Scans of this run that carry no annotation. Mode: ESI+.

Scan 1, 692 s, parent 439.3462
203.1739 100; 191.1738 50; 189.1580 48; 201.1574 33; 149.1277 27
133.0972 24; 135.1136 24; 147.1119 24; 205.1892 23; 204.1766 23

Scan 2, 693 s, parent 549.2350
549.2353 100; 521.2416 34; 493.2512 12; 522.2443 9; 433.1895 8
478.2230 7; 461.1935 7; 546.4760 5; 523.2484 4; 503.2421 4

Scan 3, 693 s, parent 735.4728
735.4694 100; 391.1774 21; 433.2711 11; 378.3264 11; 443.2554 10
731.4745 8; 439.2887 8; 261.1609 7; 677.4642 7; 369.2010 7

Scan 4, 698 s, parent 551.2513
551.2507 100; 523.2569 38; 524.2592 15; 495.2597 5; 435.2061 4
423.2439 4; 463.2018 4; 525.2622 3; 449.2206 3; 496.2641 3

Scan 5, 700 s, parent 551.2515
551.2505 100; 523.2564 33; 524.2611 15; 495.2622 7; 435.2071 4
463.2011 4; 423.2440 4; 496.2673 3; 451.2386 3; 477.2128 3

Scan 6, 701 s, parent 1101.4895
551.2513 100; 552.2551 37; 553.2582 14; 552.3325 3; 550.2388 2
523.2471 2

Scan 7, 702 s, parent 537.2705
537.2722 100; 509.2792 44; 510.2807 21; 437.2587 9; 522.2490 7
449.2188 6; 438.2610 5; 508.2368 4; 422.2327 4; 521.2444 4

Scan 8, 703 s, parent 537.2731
537.2726 100; 509.2790 46; 510.2822 17; 437.2585 15; 522.2485 8
508.2353 6; 438.2617 4; 449.2233 4; 511.2864 4; 422.2382 4

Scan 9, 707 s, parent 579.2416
535.2537 100; 537.2714 83; 536.2597 67; 538.2694 27; 517.2471 8
447.2096 7; 506.2177 6; 508.2328 6; 501.3554 6; 365.3042 6

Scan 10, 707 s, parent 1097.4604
549.2341 100; 550.2380 42; 551.2421 11; 552.2331 2

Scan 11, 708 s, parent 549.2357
549.2354 100; 523.2552 8; 521.2410 7; 490.2215 5; 524.2557 3
462.2273 2; 522.2427 2; 491.2191 2; 495.2613 2; 493.2481 2

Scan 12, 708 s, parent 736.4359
308.0828 100; 179.0430 68; 165.0858 68; 233.0513 27; 162.0171 24
309.0851 20; 310.0782 15; 180.0477 8; 291.0537 8; 245.0534 7

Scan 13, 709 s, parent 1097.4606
549.2334 100; 550.2368 36; 551.2394 13; 549.3446 3; 552.2628 3
550.3445 2

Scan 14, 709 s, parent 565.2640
565.2654 100; 507.2267 10; 493.2879 7; 213.1182 6; 535.2191 6
523.2614 6; 266.1698 5; 508.2224 5; 537.2668 5; 509.2227 4

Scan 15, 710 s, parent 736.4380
308.0826 100; 165.0859 70; 179.0430 67; 233.0517 29; 162.0172 23
309.0862 19; 166.0897 15; 291.0596 11; 180.0452 11; 310.0848 7

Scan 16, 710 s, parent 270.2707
270.2725 100; 143.9571 18; 189.1640 17; 97.0634 16; 229.1988 15
163.1451 14; 135.0787 14; 240.1135 13; 105.0680 12; 187.1485 12

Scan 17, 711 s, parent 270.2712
270.2695 100; 111.0787 17; 102.0884 16; 171.1136 13; 159.1133 13
158.1426 13; 163.1020 12; 45.0000 11; 172.1575 11; 196.1099 11

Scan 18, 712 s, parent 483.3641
483.3665 100; 481.3444 38; 140.0638 36; 360.1313 22; 177.1564 19
149.1279 16; 465.3568 16; 480.3495 15; 225.1768 14; 339.1706 14

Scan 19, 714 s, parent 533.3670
533.3654 100; 509.2781 91; 281.1635 55; 309.1914 55; 522.2495 47
521.2504 40; 311.2081 35; 437.2602 34; 223.1656 33; 159.0781 31

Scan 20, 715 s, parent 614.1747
555.1672 100; 481.1278 93; 557.1737 87; 327.2200 61; 585.1333 55
494.1425 52; 540.1550 50; 614.1746 50; 512.1042 47; 558.1691 45

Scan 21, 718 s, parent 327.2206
327.2198 100; 242.9219 17; 201.9904 16; 93.0676 15; 215.7927 15
172.9747 15; 286.2769 15; 221.1782 15; 149.1254 14; 109.1046 14

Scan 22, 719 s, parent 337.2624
337.2598 100; 170.9866 27; 198.9898 19; 195.0586 18; 196.9761 14
179.0313 14; 218.0494 14; 209.0654 14; 180.1101 13; 223.0114 13

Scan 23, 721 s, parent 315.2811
135.1133 100; 149.1286 87; 107.0829 78; 121.0977 75; 247.2360 68
265.2453 49; 109.0976 45; 163.1424 44; 93.0682 41; 97.0624 41

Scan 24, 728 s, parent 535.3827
311.2085 100; 535.3781 67; 533.3655 59; 337.2649 50; 133.0977 30
157.0262 29; 142.0228 28; 161.1269 28; 509.2750 27; 247.1586 26

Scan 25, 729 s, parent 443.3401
149.0910 100; 150.0948 16; 165.0861 10; 121.0978 3; 119.0843 3
177.0810 3; 203.0996 2; 109.0953 2

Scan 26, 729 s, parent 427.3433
165.0863 100; 191.1023 20; 149.0927 16; 163.1051 14; 203.1008 13
205.1142 10; 177.0853 10; 151.0698 10; 137.1062 10; 134.1743 9

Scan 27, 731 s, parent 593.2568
593.2603 100; 534.2511 14; 533.2431 10; 489.2513 6; 521.2388 5
489.2451 4; 490.2458 3; 535.2551 3; 520.2289 3; 345.1698 3

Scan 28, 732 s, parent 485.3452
485.3450 100; 483.3484 6; 358.2696 2; 482.3649 2; 270.1382 2
197.1777 2; 155.1030 2; 397.2170 2; 369.1635 2; 135.1083 2

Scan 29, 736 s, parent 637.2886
581.2261 100; 582.2288 46; 525.1648 43; 393.0773 42; 337.0118 36
637.2864 35; 327.2184 17; 335.2450 16; 147.1130 12; 526.1713 12

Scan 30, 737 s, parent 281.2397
134.0920 100; 109.0973 22; 210.1233 16; 95.0823 15; 211.1288 15
91.0508 11; 105.0661 11; 196.1069 11; 149.0166 11; 150.0163 11

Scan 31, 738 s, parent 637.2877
581.2267 100; 525.1674 51; 337.0139 50; 393.0742 46; 582.2286 44
637.2875 34; 526.1678 23; 147.1134 17; 327.2197 17; 335.2444 14

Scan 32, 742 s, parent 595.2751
595.2748 100; 593.2585 61; 535.2546 20; 533.2336 16; 534.2377 9
536.2624 7; 462.2300 6; 461.2233 5; 505.2078 4; 463.2351 4

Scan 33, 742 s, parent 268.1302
238.1208 100; 202.0921 61; 224.1146 59; 209.1013 47; 216.0924 45
217.1146 43; 203.1014 36; 194.0778 33; 210.1052 33; 188.0788 23

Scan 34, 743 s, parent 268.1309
238.1202 100; 202.0936 67; 209.0989 52; 210.1077 49; 203.0985 41
195.0872 38; 204.1057 36; 216.0900 34; 196.0860 34; 224.1075 30

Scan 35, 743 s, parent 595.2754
595.2751 100; 593.2587 68; 533.2435 20; 535.2531 17; 536.2565 8
534.2418 7; 505.2150 7; 470.2540 7; 180.0938 6; 507.2286 5

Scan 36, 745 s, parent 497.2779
201.0140 100; 497.2779 45; 202.0153 14; 203.0126 6; 495.3095 6
312.1480 5; 256.9135 5; 284.9606 4; 351.0200 4; 326.9936 4

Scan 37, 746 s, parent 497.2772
201.0136 100; 497.2815 45; 202.0190 10; 163.1376 7; 245.2201 6
254.9126 6; 203.0071 6; 319.2503 6; 495.3263 6; 116.9692 5

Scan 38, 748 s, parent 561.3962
561.3962 100; 337.2244 44; 559.3817 36; 309.1931 23; 279.1434 23
281.1573 19; 335.2487 18; 302.1987 17; 335.2085 15; 338.2275 15

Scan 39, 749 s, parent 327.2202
327.2207 100; 220.8721 15; 203.0480 14; 144.0093 13; 243.9015 13
165.1235 13; 209.0713 13; 296.0204 13; 124.0820 12; 151.1540 12

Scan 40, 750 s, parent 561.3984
561.3939 100; 337.2251 35; 559.3815 27; 281.1654 16; 339.2478 12
559.1135 11; 283.1714 10; 338.2441 8; 349.1480 7; 119.0817 7

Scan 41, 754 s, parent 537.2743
537.2739 100; 509.2749 15; 535.2542 15; 449.2199 6; 437.2558 6
508.2324 5; 510.2783 5; 435.2056 3; 507.2587 2; 436.2456 2

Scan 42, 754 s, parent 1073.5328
537.2686 100; 538.2719 47; 535.2550 23; 536.2533 13; 539.2765 7

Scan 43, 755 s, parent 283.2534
107.0809 100; 135.1152 81; 134.0870 77; 106.0651 75; 163.1401 72
111.0738 70; 149.1283 66; 153.1210 61; 133.0962 60; 237.1097 57

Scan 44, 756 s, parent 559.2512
559.2480 100; 557.2426 14; 541.2328 11; 557.3764 11; 515.2591 11
263.2242 7; 305.1569 7; 517.2395 7; 301.1996 7; 302.2047 7

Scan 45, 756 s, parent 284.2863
284.2853 100; 163.1403 15; 107.0826 14; 135.1158 11; 102.0889 10
93.0687 9; 109.0973 9; 213.1441 9; 121.0964 9; 192.8706 8

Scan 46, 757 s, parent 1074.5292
537.2697 100; 538.2716 42; 535.2618 30; 536.2560 12; 539.2799 8
537.4017 5; 577.3350 4; 535.3843 4; 537.3597 3; 321.2231 3

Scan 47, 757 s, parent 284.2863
284.2867 100; 102.0879 21; 135.1155 17; 177.1664 15; 210.8726 15
119.0788 13; 163.1459 13; 105.0661 12; 173.0018 12; 158.1493 12

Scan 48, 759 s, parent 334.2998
334.2990 100; 163.1471 14; 121.0962 13; 154.1160 12; 126.0912 11
196.1598 10; 137.1235 10; 166.1188 10; 123.1161 9; 107.0440 9

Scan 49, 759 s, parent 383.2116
383.2119 100; 187.0017 23; 190.9996 22; 197.0570 22; 213.0115 20
201.0197 19; 186.9709 18; 176.9755 17; 189.0006 17; 196.0589 17

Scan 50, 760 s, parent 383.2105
383.2094 100; 201.0157 31; 190.9930 24; 176.9771 24; 159.0106 22
172.9809 20; 186.9982 19; 199.0246 18; 185.0044 18; 339.1467 18

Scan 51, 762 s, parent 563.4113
563.4117 100; 339.2407 95; 311.2090 81; 340.2395 54; 561.3958 43
337.2226 36; 312.2090 34; 283.1777 26; 247.1587 24; 281.1643 19

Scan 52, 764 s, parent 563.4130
339.2406 100; 563.4108 84; 311.2102 57; 561.4033 27; 275.1790 22
165.0854 19; 340.2475 18; 282.1664 16; 341.2365 15; 103.0596 15

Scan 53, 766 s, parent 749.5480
357.2673 100; 358.2724 28; 339.2552 12; 243.2075 8; 195.1290 7
201.1549 7; 359.2741 7; 340.2570 6; 321.2447 6; 215.1708 6

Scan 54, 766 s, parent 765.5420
357.2665 100; 355.2525 68; 337.2448 22; 373.2604 22; 358.2688 19
729.5190 17; 356.2549 17; 309.2496 17; 730.5294 14; 245.1477 11

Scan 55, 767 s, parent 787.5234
787.5239 100; 395.2455 13; 415.2589 5; 638.2617 4; 482.3530 4
785.5338 4; 396.2565 4; 120.9794 4; 184.0668 3; 367.2139 3

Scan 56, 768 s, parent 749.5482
357.2671 100; 358.2701 21; 184.0657 12; 147.1116 10; 161.1285 9
135.1134 8; 261.1722 8; 175.1459 8; 339.2526 8; 221.1496 8

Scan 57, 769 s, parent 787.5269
787.5262 100; 184.0693 14; 153.0931 11; 397.2660 11; 617.4478 9
57.9027 8; 415.2685 8; 339.2574 8; 140.9556 8; 141.1563 8

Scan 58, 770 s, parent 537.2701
537.2665 100; 535.2502 57; 509.2785 16; 187.0567 11; 437.2576 9
476.2404 8; 535.3839 8; 449.2179 7; 510.2920 7; 508.2220 6

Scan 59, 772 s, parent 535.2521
535.2526 100; 508.2271 21; 509.2786 14; 477.2472 11; 476.2417 10
283.1747 9; 463.2330 9; 449.2279 9; 507.2407 9; 131.0790 8

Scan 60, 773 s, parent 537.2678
537.2653 100; 535.2505 68; 535.3800 16; 449.2286 10; 534.2454 10
463.2525 8; 187.0529 7; 476.2364 7; 109.0979 7; 447.2469 7

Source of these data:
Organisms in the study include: Homo sapiens, Rattus norvegicus
Acquired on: maXis
Preparation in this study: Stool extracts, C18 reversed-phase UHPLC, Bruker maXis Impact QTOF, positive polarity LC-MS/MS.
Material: stool
Method: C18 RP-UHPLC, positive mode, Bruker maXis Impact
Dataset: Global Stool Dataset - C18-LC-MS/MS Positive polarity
